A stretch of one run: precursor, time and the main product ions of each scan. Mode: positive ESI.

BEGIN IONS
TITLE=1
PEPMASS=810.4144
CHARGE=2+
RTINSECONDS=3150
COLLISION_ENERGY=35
737.059 100
680.147 67
736.330 49
801.838 42
802.529 32
1164.472 20
666.159 19
1165.577 18
788.579 17
723.098 13
END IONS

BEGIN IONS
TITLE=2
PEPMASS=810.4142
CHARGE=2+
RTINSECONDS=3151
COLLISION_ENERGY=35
736.376 100
680.052 88
737.073 88
1164.414 32
681.033 22
801.813 21
787.864 20
1165.483 19
1065.447 16
723.032 16
END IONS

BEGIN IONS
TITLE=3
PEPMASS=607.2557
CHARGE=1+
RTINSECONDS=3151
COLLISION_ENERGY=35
547.234 100
579.324 79
519.300 17
548.259 17
580.378 12
395.197 4
589.205 4
575.294 4
520.289 3
487.248 3
END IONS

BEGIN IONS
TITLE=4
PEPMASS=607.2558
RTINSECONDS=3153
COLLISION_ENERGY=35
547.236 100
579.253 73
548.299 36
580.290 28
519.296 20
520.249 7
395.324 5
487.252 4
589.189 4
575.347 3
END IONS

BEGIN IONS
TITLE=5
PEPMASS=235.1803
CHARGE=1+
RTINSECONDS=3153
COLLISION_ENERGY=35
86.067 100
87.040 6
END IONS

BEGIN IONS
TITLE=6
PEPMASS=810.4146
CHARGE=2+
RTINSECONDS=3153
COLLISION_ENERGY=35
736.605 100
801.937 39
679.848 32
680.511 22
1164.478 19
666.083 17
788.101 16
1165.505 10
1221.417 9
1065.405 9
END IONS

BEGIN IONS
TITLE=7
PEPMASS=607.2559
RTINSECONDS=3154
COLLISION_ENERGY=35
547.278 100
579.250 75
548.313 34
580.316 27
519.302 18
520.306 6
395.357 5
589.233 4
487.258 4
575.279 3
END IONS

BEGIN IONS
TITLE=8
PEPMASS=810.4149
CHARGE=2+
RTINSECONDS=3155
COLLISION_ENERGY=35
736.578 100
680.046 48
1164.470 17
737.587 16
788.082 14
666.118 13
802.032 13
722.623 12
1165.441 11
681.080 8
END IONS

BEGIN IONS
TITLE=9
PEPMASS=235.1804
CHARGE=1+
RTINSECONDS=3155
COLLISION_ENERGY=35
86.048 100
87.041 57
166.096 20
151.140 2
END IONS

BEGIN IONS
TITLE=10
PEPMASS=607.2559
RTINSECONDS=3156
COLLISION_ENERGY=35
547.288 100
579.270 76
548.296 36
580.342 27
519.249 19
520.359 7
395.300 5
589.194 4
487.269 4
575.267 4
END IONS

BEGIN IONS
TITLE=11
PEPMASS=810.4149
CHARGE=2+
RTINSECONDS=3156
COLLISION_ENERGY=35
736.405 100
737.106 97
680.520 52
679.829 48
1164.465 33
788.083 26
666.088 26
801.714 22
1165.470 18
1221.490 15
END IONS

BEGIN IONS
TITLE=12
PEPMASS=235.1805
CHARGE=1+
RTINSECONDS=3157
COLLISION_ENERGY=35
86.073 100
87.069 57
166.066 21
151.032 2
END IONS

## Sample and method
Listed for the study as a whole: Jatropha curcas, blank sample
Mass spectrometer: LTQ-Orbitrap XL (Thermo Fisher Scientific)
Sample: tissue: fruit; dev stage: stage 1 (female flower-buds); isolate: KDRI2022_SE15_JC0001; organism: Jatropha curcas
Study: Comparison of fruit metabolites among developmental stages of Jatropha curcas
